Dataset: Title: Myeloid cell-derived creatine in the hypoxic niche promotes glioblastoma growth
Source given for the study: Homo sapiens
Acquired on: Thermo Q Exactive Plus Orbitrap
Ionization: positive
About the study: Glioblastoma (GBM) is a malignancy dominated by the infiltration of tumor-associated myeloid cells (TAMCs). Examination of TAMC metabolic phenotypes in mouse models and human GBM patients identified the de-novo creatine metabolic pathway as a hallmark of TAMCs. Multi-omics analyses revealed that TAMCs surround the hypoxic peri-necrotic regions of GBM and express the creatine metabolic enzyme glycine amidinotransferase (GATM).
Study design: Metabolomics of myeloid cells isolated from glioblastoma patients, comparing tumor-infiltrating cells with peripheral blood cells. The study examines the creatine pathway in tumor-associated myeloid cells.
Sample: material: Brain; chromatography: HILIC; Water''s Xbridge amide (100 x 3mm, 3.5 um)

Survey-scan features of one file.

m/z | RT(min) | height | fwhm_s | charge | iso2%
276.1802 | 8.13 | 1.5e6 | 17 | - | -
251.1965 | 8.13 | 1.1e6 | 8 | - | -
170.1285 | 8.13 | 1.0e6 | 8 | - | -
242.1861 | 8.13 | 9.5e5 | 8 | - | -
125.0709 | 8.13 | 9.0e5 | 8 | - | -
299.1366 | 8.13 | 8.2e5 | 10 | - | -
171.1490 | 8.13 | 7.7e5 | 56 | - | -
261.1806 | 8.13 | 7.7e5 | 12 | - | -
154.0991 | 8.13 | 6.9e5 | 12 | - | -
168.0654 | 8.13 | 6.7e5 | 17 | - | -
205.0582 | 8.13 | 5.4e5 | 8 | - | -
311.1806 | 8.13 | 5.3e5 | 12 | - | -
231.1450 | 8.13 | 5.3e5 | 10 | - | -
120.9662 | 8.13 | 2.9e5 | 10 | - | -
317.2066 | 8.16 | 9.3e5 | 8 | - | -
106.0499 | 8.16 | 7.6e5 | 25 | - | -
228.0631 | 8.16 | 7.0e5 | 10 | - | -
112.8957 | 8.16 | 4.1e5 | 8 | - | -
116.1069 | 8.16 | 3.4e5 | 8 | - | -
255.1337 | 8.20 | 1.2e6 | 13 | - | -
217.1546 | 8.20 | 9.3e5 | 10 | - | -
135.0915 | 8.20 | 7.2e5 | 8 | - | -
297.1798 | 8.20 | 6.8e5 | 15 | - | -
222.0548 | 8.20 | 6.3e5 | 14 | - | -
136.9401 | 8.20 | 6.0e5 | 12 | - | -
178.0709 | 8.20 | 5.2e5 | 25 | - | -
201.1233 | 8.23 | 2.2e6 | 10 | - | -
70.0652 | 8.23 | 2.1e6 | 10 | - | -
129.1022 | 8.23 | 1.4e6 | 12 | - | -
314.0568 | 8.23 | 1.2e6 | 10 | - | -
195.1128 | 8.23 | 1.0e6 | 13 | - | -
109.0760 | 8.23 | 8.2e5 | 6 | - | -
295.1051 | 8.26 | 1.1e6 | 10 | - | -
276.1011 | 8.26 | 8.5e5 | 12 | - | -
118.0652 | 8.26 | 4.0e5 | 12 | - | -
200.0228 | 8.26 | 3.2e5 | 10 | - | -
157.0970 | 8.26 | 2.8e5 | 12 | - | -
147.0439 | 8.29 | 1.9e6 | 21 | - | -
183.0779 | 8.29 | 1.7e6 | 13 | - | -
119.0490 | 8.29 | 1.2e6 | 23 | - | -
